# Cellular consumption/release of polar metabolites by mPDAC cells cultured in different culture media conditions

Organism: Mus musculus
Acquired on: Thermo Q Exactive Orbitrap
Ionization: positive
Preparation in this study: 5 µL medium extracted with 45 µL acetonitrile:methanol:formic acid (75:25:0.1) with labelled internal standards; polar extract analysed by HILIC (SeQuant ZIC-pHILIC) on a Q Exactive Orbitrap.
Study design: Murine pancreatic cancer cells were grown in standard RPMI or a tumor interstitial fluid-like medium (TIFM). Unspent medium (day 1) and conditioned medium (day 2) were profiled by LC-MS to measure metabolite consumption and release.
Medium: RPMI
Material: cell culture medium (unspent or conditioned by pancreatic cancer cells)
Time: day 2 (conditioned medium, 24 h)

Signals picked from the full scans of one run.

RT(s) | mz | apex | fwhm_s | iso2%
54 | 185.202 | 4.7e4 | 50 | -
57 | 376.319 | 4.8e4 | 94 | -
74 | 234.918 | 5.9e4 | 98 | -
86 | 239.150 | 5.2e4 | 16 | -
88 | 146.981 | 2.6e5 | 103 | -
90 | 171.186 | 8.2e4 | 50 | -
94 | 74.097 | 5.8e5 | 58 | -
101 | 144.983 | 6.1e5 | 102 | -
101 | 157.170 | 2.8e5 | 28 | -
103 | 354.337 | 2.8e5 | 104 | -
106 | 591.497 | 3.2e5 | 4 | -
107 | 792.627 | 5.5e5 | 8 | -
107 | 659.288 | 3.8e5 | 6 | -
107 | 554.177 | 2.5e5 | 4 | -
108 | 894.701 | 6.6e5 | 22 | -
108 | 587.545 | 6.5e5 | 15 | -
108 | 72.701 | 6.1e5 | 14 | -
108 | 688.609 | 5.9e5 | 19 | -
108 | 795.773 | 4.2e5 | 11 | -
108 | 617.627 | 3.2e5 | 5 | -
109 | 70.925 | 6.3e5 | 6 | -
109 | 643.635 | 5.5e5 | 18 | -
109 | 658.526 | 5.2e5 | 6 | -
109 | 656.583 | 5.0e5 | 6 | -
109 | 159.529 | 5.0e5 | 9 | -
109 | 659.530 | 4.6e5 | 5 | -
109 | 115.989 | 3.3e5 | 13 | -
109 | 264.964 | 3.1e5 | 7 | -
111 | 526.433 | 6.6e5 | 15 | -
111 | 674.463 | 6.5e5 | 9 | -
111 | 553.886 | 6.2e5 | 5 | -
111 | 838.630 | 5.4e5 | 16 | -
111 | 149.024 | 5.4e5 | 26 | -
111 | 707.601 | 5.3e5 | 28 | -
111 | 91.297 | 5.0e5 | 7 | -
111 | 190.050 | 4.2e5 | 15 | -
111 | 615.576 | 4.1e5 | 20 | -
111 | 125.920 | 4.0e5 | 17 | -
111 | 698.500 | 4.0e5 | 7 | -
111 | 79.115 | 3.3e5 | 16 | -
111 | 109.809 | 3.0e5 | 28 | -
112 | 424.066 | 6.5e5 | 8 | -
112 | 604.443 | 5.9e5 | 14 | -
112 | 759.222 | 5.5e5 | 8 | -
112 | 88.519 | 5.1e5 | 19 | -
112 | 232.649 | 5.0e5 | 21 | -
112 | 806.663 | 5.0e5 | 10 | -
112 | 209.154 | 4.7e5 | 21 | -
112 | 676.699 | 4.7e5 | 14 | -
112 | 818.581 | 4.5e5 | 13 | -
112 | 433.332 | 4.5e5 | 12 | -
112 | 451.383 | 4.3e5 | 20 | -
112 | 133.073 | 4.1e5 | 22 | -
112 | 136.105 | 4.0e5 | 21 | -
112 | 893.693 | 3.7e5 | 8 | -
112 | 411.564 | 3.7e5 | 11 | -
112 | 82.647 | 3.7e5 | 20 | -
112 | 121.901 | 3.0e5 | 24 | -
112 | 227.562 | 2.6e5 | 7 | -
113 | 834.602 | 6.1e5 | 19 | -
113 | 386.327 | 6.0e5 | 19 | -
113 | 86.626 | 5.8e5 | 16 | -
113 | 350.418 | 5.5e5 | 26 | -
113 | 748.595 | 5.4e5 | 19 | -
113 | 424.365 | 5.3e5 | 17 | -
113 | 751.623 | 5.2e5 | 14 | -
113 | 91.407 | 4.9e5 | 15 | -
113 | 138.051 | 4.9e5 | 9 | -
113 | 819.676 | 4.8e5 | 10 | -
113 | 760.221 | 4.8e5 | 7 | -
113 | 115.994 | 4.7e5 | 9 | -
113 | 92.079 | 4.6e5 | 24 | -
113 | 586.863 | 4.5e5 | 24 | -
113 | 74.226 | 4.4e5 | 12 | -
113 | 287.219 | 3.9e5 | 14 | -
113 | 75.719 | 3.9e5 | 9 | -
113 | 85.212 | 3.8e5 | 12 | -
113 | 644.645 | 3.8e5 | 8 | -
113 | 144.157 | 3.7e5 | 23 | -
113 | 506.435 | 3.6e5 | 9 | -
113 | 90.188 | 3.5e5 | 13 | -
113 | 89.217 | 3.3e5 | 23 | -
113 | 155.739 | 3.3e5 | 7 | -
114 | 661.582 | 6.7e5 | 20 | -
114 | 439.383 | 6.5e5 | 16 | -
114 | 119.085 | 5.9e5 | 9 | -
114 | 628.551 | 5.7e5 | 14 | -
114 | 261.075 | 5.6e5 | 14 | -
114 | 206.175 | 5.5e5 | 15 | -
114 | 70.925 | 5.5e5 | 7 | -
114 | 424.001 | 5.4e5 | 24 | -
114 | 216.328 | 5.3e5 | 19 | -
114 | 753.787 | 4.7e5 | 11 | -
114 | 91.969 | 4.7e5 | 14 | -
114 | 221.040 | 4.6e5 | 19 | -
114 | 783.574 | 4.6e5 | 8 | -
114 | 76.395 | 4.4e5 | 30 | -
114 | 75.607 | 4.2e5 | 9 | -
114 | 384.582 | 4.1e5 | 21 | -
114 | 899.615 | 4.1e5 | 9 | -
114 | 99.431 | 4.1e5 | 17 | -
114 | 168.776 | 3.7e5 | 24 | -
114 | 115.618 | 3.6e5 | 9 | -
114 | 173.116 | 3.5e5 | 28 | -
114 | 85.216 | 3.4e5 | 17 | -
114 | 98.829 | 3.4e5 | 8 | -
114 | 312.404 | 3.2e5 | 12 | -
114 | 90.412 | 3.0e5 | 16 | -
114 | 119.962 | 3.0e5 | 13 | -
114 | 98.002 | 2.8e5 | 22 | -
114 | 102.385 | 2.7e5 | 10 | -
115 | 758.222 | 6.5e5 | 15 | -
115 | 792.755 | 6.4e5 | 23 | -
115 | 657.342 | 5.8e5 | 14 | -
115 | 159.473 | 5.6e5 | 12 | -
115 | 72.814 | 5.4e5 | 8 | -
115 | 689.612 | 5.1e5 | 10 | -
115 | 250.888 | 5.0e5 | 23 | -
115 | 560.416 | 4.9e5 | 10 | -
115 | 734.622 | 4.7e5 | 10 | -
115 | 469.808 | 4.7e5 | 9 | -
115 | 729.590 | 4.6e5 | 17 | -
115 | 753.797 | 4.5e5 | 17 | -
115 | 79.288 | 4.5e5 | 10 | -
115 | 294.448 | 4.4e5 | 26 | -
115 | 88.631 | 4.4e5 | 13 | -
115 | 165.625 | 4.3e5 | 19 | -
115 | 360.180 | 4.3e5 | 22 | -
115 | 256.783 | 4.2e5 | 22 | -
115 | 541.365 | 4.1e5 | 13 | -
115 | 646.662 | 4.0e5 | 15 | -
115 | 237.907 | 3.9e5 | 16 | -
115 | 97.533 | 3.9e5 | 16 | -
115 | 184.731 | 3.8e5 | 27 | -
115 | 162.562 | 3.7e5 | 10 | -
115 | 146.713 | 3.6e5 | 26 | -
115 | 150.225 | 3.4e5 | 13 | -
115 | 108.151 | 3.3e5 | 14 | -
115 | 106.000 | 3.0e5 | 17 | -
115 | 130.864 | 2.9e5 | 20 | -
116 | 793.662 | 5.5e5 | 20 | -
116 | 906.259 | 5.4e5 | 19 | -
116 | 711.575 | 5.2e5 | 26 | -
116 | 159.591 | 5.1e5 | 19 | -
116 | 787.605 | 4.6e5 | 16 | -
116 | 245.196 | 4.4e5 | 22 | -
116 | 784.722 | 4.4e5 | 24 | -
116 | 855.751 | 4.3e5 | 10 | -
116 | 437.019 | 4.1e5 | 12 | -
116 | 809.589 | 4.1e5 | 15 | -
116 | 197.556 | 4.0e5 | 24 | -
116 | 211.764 | 3.9e5 | 23 | -
116 | 766.643 | 3.8e5 | 16 | -
116 | 356.289 | 3.8e5 | 15 | -
116 | 188.458 | 3.6e5 | 8 | -
116 | 138.054 | 3.6e5 | 10 | -
116 | 158.611 | 3.4e5 | 12 | -
117 | 553.839 | 6.5e5 | 6 | -
117 | 408.369 | 5.9e5 | 21 | -
117 | 388.343 | 4.8e5 | 17 | -
117 | 523.454 | 4.5e5 | 12 | -
117 | 88.741 | 4.5e5 | 23 | -
117 | 753.773 | 4.3e5 | 13 | -
117 | 192.272 | 4.0e5 | 19 | -
117 | 119.328 | 3.9e5 | 23 | -
117 | 121.251 | 3.3e5 | 8 | -
117 | 71.804 | 3.3e5 | 12 | -
117 | 76.508 | 3.2e5 | 10 | -
117 | 167.065 | 3.1e5 | 13 | -
117 | 188.461 | 3.0e5 | 5 | -
117 | 87.298 | 2.7e5 | 14 | -
119 | 335.037 | 6.5e5 | 9 | -
119 | 832.764 | 5.7e5 | 21 | -
119 | 188.445 | 4.6e5 | 19 | -
119 | 771.677 | 4.6e5 | 6 | -
119 | 468.391 | 4.4e5 | 22 | -
119 | 373.312 | 4.3e5 | 20 | -
119 | 424.011 | 4.3e5 | 15 | -
119 | 301.950 | 4.2e5 | 10 | -
119 | 149.337 | 4.0e5 | 22 | -
119 | 224.281 | 3.9e5 | 6 | -
119 | 320.607 | 3.5e5 | 12 | -
119 | 395.815 | 3.1e5 | 27 | -
119 | 129.623 | 2.8e5 | 5 | -
119 | 117.451 | 2.7e5 | 13 | -
119 | 469.804 | 2.6e5 | 12 | -
119 | 88.786 | 2.6e5 | 12 | -
120 | 427.304 | 6.3e5 | 14 | -
120 | 523.469 | 5.3e5 | 14 | -
120 | 350.413 | 4.8e5 | 19 | -
120 | 767.654 | 4.5e5 | 19 | -
120 | 908.260 | 4.4e5 | 12 | -
120 | 421.285 | 4.3e5 | 10 | -
120 | 289.274 | 4.2e5 | 21 | -
120 | 92.482 | 3.9e5 | 22 | -
120 | 464.302 | 3.9e5 | 10 | -
120 | 159.595 | 3.7e5 | 16 | -
120 | 91.297 | 3.6e5 | 8 | -
120 | 104.427 | 3.5e5 | 20 | -
120 | 327.253 | 3.4e5 | 16 | -
120 | 98.832 | 3.1e5 | 12 | -
120 | 264.963 | 2.9e5 | 16 | -
121 | 421.318 | 5.6e5 | 15 | -
121 | 826.654 | 5.6e5 | 12 | -
121 | 159.476 | 5.1e5 | 16 | -
121 | 405.322 | 4.9e5 | 13 | -
121 | 275.259 | 4.9e5 | 19 | -
121 | 409.281 | 4.4e5 | 13 | -
121 | 357.301 | 4.4e5 | 20 | -
121 | 469.814 | 3.8e5 | 17 | -
121 | 128.709 | 3.7e5 | 23 | -
122 | 356.353 | 5.1e5 | 17 | -
122 | 706.591 | 5.1e5 | 24 | -
122 | 813.684 | 3.3e5 | 10 | -
122 | 382.302 | 3.2e5 | 22 | -
122 | 81.563 | 2.5e5 | 12 | -
123 | 769.505 | 6.5e5 | 20 | -
123 | 332.288 | 6.1e5 | 28 | -
123 | 299.259 | 4.3e5 | 9 | -
124 | 672.560 | 4.3e5 | 10 | -
124 | 742.471 | 3.7e5 | 14 | -
124 | 162.562 | 3.5e5 | 16 | -
124 | 345.265 | 3.3e5 | 16 | -
124 | 152.945 | 2.8e5 | 16 | -
124 | 125.272 | 2.5e5 | 12 | -
124 | 405.415 | 2.2e5 | 32 | -
124 | 393.722 | 2.1e5 | 15 | -
126 | 424.063 | 6.6e5 | 5 | -
126 | 818.580 | 5.4e5 | 21 | -
126 | 438.198 | 5.1e5 | 15 | -
126 | 865.321 | 4.8e5 | 8 | -
126 | 701.593 | 3.4e5 | 12 | -
126 | 76.508 | 3.0e5 | 13 | -
126 | 303.290 | 3.0e5 | 10 | -
126 | 158.611 | 2.8e5 | 9 | -
126 | 364.306 | 2.5e5 | 10 | -
126 | 374.298 | 2.1e5 | 9 | -
126 | 428.307 | 2.1e5 | 16 | -
127 | 686.636 | 5.5e5 | 20 | -
127 | 587.545 | 3.1e5 | 13 | -
127 | 77.302 | 1.8e5 | 15 | -
128 | 316.212 | 6.0e5 | 14 | -
128 | 817.583 | 4.2e5 | 13 | -
128 | 337.315 | 3.8e5 | 16 | -
128 | 330.337 | 3.2e5 | 13 | -
128 | 690.586 | 3.1e5 | 10 | -
128 | 687.516 | 2.9e5 | 9 | -
128 | 224.297 | 2.8e5 | 7 | -
128 | 548.444 | 2.5e5 | 22 | -
128 | 653.544 | 2.3e5 | 12 | -
129 | 460.271 | 3.5e5 | 22 | -
129 | 243.183 | 3.1e5 | 11 | -
129 | 335.066 | 3.0e5 | 5 | -
129 | 91.409 | 2.9e5 | 11 | -
129 | 387.311 | 2.7e5 | 9 | -
129 | 819.582 | 2.5e5 | 16 | -
129 | 396.281 | 2.2e5 | 8 | -
129 | 448.234 | 2.0e5 | 9 | -
130 | 274.085 | 5.5e5 | 11 | -
130 | 660.551 | 4.4e5 | 17 | -
130 | 789.551 | 3.2e5 | 15 | -
130 | 82.626 | 2.2e5 | 13 | -
130 | 363.294 | 2.2e5 | 11 | -
130 | 536.214 | 1.9e5 | 18 | -
130 | 98.814 | 1.8e5 | 7 | -
131 | 501.371 | 5.4e5 | 16 | -
131 | 638.133 | 3.9e5 | 6 | -
131 | 272.186 | 3.5e5 | 7 | -
131 | 255.160 | 2.2e5 | 9 | -
133 | 790.548 | 6.5e5 | 29 | -
133 | 522.357 | 5.6e5 | 27 | -
133 | 436.197 | 2.3e5 | 8 | -
133 | 753.789 | 2.1e5 | 8 | -
134 | 119.086 | 5.3e5 | 7 | -
134 | 494.326 | 3.3e5 | 5 | -
134 | 479.321 | 2.4e5 | 23 | -
134 | 608.387 | 2.1e5 | 9 | -
134 | 437.022 | 1.7e5 | 7 | -
135 | 232.191 | 2.6e5 | 13 | -
135 | 481.320 | 2.4e5 | 18 | -
135 | 209.154 | 2.2e5 | 20 | -
135 | 518.407 | 2.1e5 | 18 | -
135 | 197.555 | 1.3e5 | 14 | -
135 | 384.586 | 1.2e5 | 15 | -
136 | 451.289 | 6.0e5 | 40 | -
136 | 157.170 | 3.2e5 | 34 | -
136 | 203.148 | 2.5e5 | 8 | -
136 | 638.143 | 2.2e5 | 7 | -
136 | 272.259 | 2.1e5 | 14 | -
136 | 284.207 | 1.9e5 | 9 | -
136 | 378.267 | 1.5e5 | 8 | -
136 | 256.782 | 1.4e5 | 9 | -
136 | 746.597 | 1.2e5 | 15 | -
137 | 386.327 | 2.2e5 | 6 | -
137 | 358.244 | 1.8e5 | 7 | -
137 | 344.300 | 1.8e5 | 15 | -
137 | 230.248 | 1.8e5 | 8 | -
137 | 516.303 | 1.8e5 | 11 | -
137 | 808.680 | 1.6e5 | 11 | -
138 | 520.335 | 3.6e5 | 11 | -
138 | 792.754 | 1.8e5 | 11 | -
140 | 360.062 | 4.1e5 | 12 | -
140 | 371.328 | 3.9e5 | 19 | -
140 | 472.276 | 3.0e5 | 11 | -
140 | 591.497 | 1.2e5 | 25 | -
140 | 570.458 | 8.5e4 | 9 | -
141 | 438.436 | 3.2e5 | 35 | -
141 | 776.623 | 2.3e5 | 9 | -
142 | 428.250 | 3.7e5 | 14 | -
142 | 740.605 | 2.8e5 | 14 | -
142 | 749.595 | 2.0e5 | 13 | -
142 | 353.049 | 1.9e5 | 8 | -
142 | 187.145 | 1.3e5 | 13 | -
142 | 728.621 | 1.2e5 | 8 | -
143 | 357.279 | 3.7e5 | 11 | -
143 | 314.218 | 3.0e5 | 9 | -
143 | 773.590 | 1.5e5 | 11 | -
143 | 371.228 | 1.3e5 | 9 | -
143 | 415.283 | 1.2e5 | 11 | -
144 | 327.202 | 3.9e5 | 11 | -
144 | 159.534 | 1.6e5 | 18 | -
144 | 746.564 | 1.5e5 | 8 | -
144 | 367.197 | 1.4e5 | 8 | -
144 | 155.107 | 1.2e5 | 14 | -
144 | 356.372 | 1.0e5 | 30 | -
146 | 384.224 | 5.1e5 | 9 | -
146 | 333.145 | 3.3e5 | 8 | -
146 | 253.165 | 2.3e5 | 8 | -
146 | 496.365 | 2.3e5 | 9 | -
146 | 745.559 | 1.7e5 | 13 | -
146 | 266.174 | 1.6e5 | 12 | -
146 | 467.349 | 1.5e5 | 14 | -
146 | 335.062 | 1.1e5 | 8 | -
146 | 349.184 | 8.1e4 | 8 | -
147 | 156.139 | 5.9e5 | 13 | -
147 | 270.192 | 3.0e5 | 11 | -
147 | 190.144 | 1.7e5 | 9 | -
147 | 219.143 | 1.5e5 | 9 | -
147 | 485.273 | 1.2e5 | 27 | -
147 | 294.192 | 9.3e4 | 7 | -
148 | 654.440 | 4.9e5 | 7 | -
148 | 323.171 | 3.3e5 | 7 | -
148 | 245.187 | 1.6e5 | 7 | -
148 | 309.182 | 1.3e5 | 7 | -
148 | 214.181 | 8.3e4 | 10 | -
148 | 246.134 | 7.6e4 | 13 | -
148 | 232.649 | 6.5e4 | 7 | -
148 | 213.113 | 6.5e4 | 11 | -
149 | 135.081 | 4.3e5 | 10 | -
149 | 200.146 | 4.0e5 | 6 | -
149 | 230.176 | 3.2e5 | 8 | -
149 | 340.197 | 3.1e5 | 8 | -
149 | 128.107 | 2.3e5 | 8 | -
149 | 320.366 | 2.0e5 | 27 | -
149 | 682.469 | 1.9e5 | 6 | -
149 | 209.139 | 1.9e5 | 7 | -
149 | 212.165 | 1.7e5 | 7 | -
149 | 420.150 | 1.6e5 | 7 | -
149 | 305.158 | 1.6e5 | 10 | -
149 | 133.086 | 1.6e5 | 7 | -
149 | 306.182 | 1.5e5 | 10 | -
149 | 218.156 | 1.4e5 | 5 | -
149 | 183.102 | 1.4e5 | 13 | -
149 | 215.128 | 1.2e5 | 10 | -
149 | 176.107 | 1.2e5 | 10 | -
149 | 453.345 | 1.1e5 | 7 | -
149 | 191.165 | 1.1e5 | 7 | -
149 | 196.097 | 1.0e5 | 11 | -
149 | 280.176 | 9.1e4 | 5 | -
149 | 200.129 | 8.2e4 | 14 | -
149 | 294.445 | 7.2e4 | 13 | -
150 | 165.114 | 4.8e5 | 10 | -
150 | 236.167 | 3.7e5 | 7 | -
150 | 340.260 | 3.3e5 | 7 | -
150 | 279.144 | 3.1e5 | 10 | -
150 | 205.147 | 3.0e5 | 7 | -
150 | 193.134 | 2.8e5 | 15 | -
150 | 173.129 | 2.6e5 | 10 | -
150 | 216.160 | 2.4e5 | 6 | -
150 | 130.087 | 2.3e5 | 33 | -
150 | 185.129 | 2.1e5 | 57 | -
150 | 165.076 | 2.0e5 | 7 | -
150 | 234.134 | 1.8e5 | 6 | -
150 | 302.148 | 1.8e5 | 16 | -
150 | 218.139 | 1.6e5 | 10 | -
150 | 246.171 | 1.5e5 | 7 | -
150 | 121.097 | 1.5e5 | 7 | -
150 | 320.208 | 1.4e5 | 7 | -
150 | 261.132 | 1.3e5 | 7 | -
150 | 325.146 | 1.3e5 | 7 | -
150 | 201.113 | 1.2e5 | 7 | -
150 | 177.113 | 1.1e5 | 10 | -
150 | 334.223 | 1.1e5 | 5 | -
150 | 273.092 | 1.1e5 | 17 | -
150 | 472.442 | 1.1e5 | 5 | -
150 | 374.172 | 1.0e5 | 7 | -
150 | 210.088 | 1.0e5 | 11 | -
150 | 193.156 | 9.6e4 | 8 | -
150 | 366.399 | 9.3e4 | 17 | -
150 | 287.234 | 9.2e4 | 6 | -
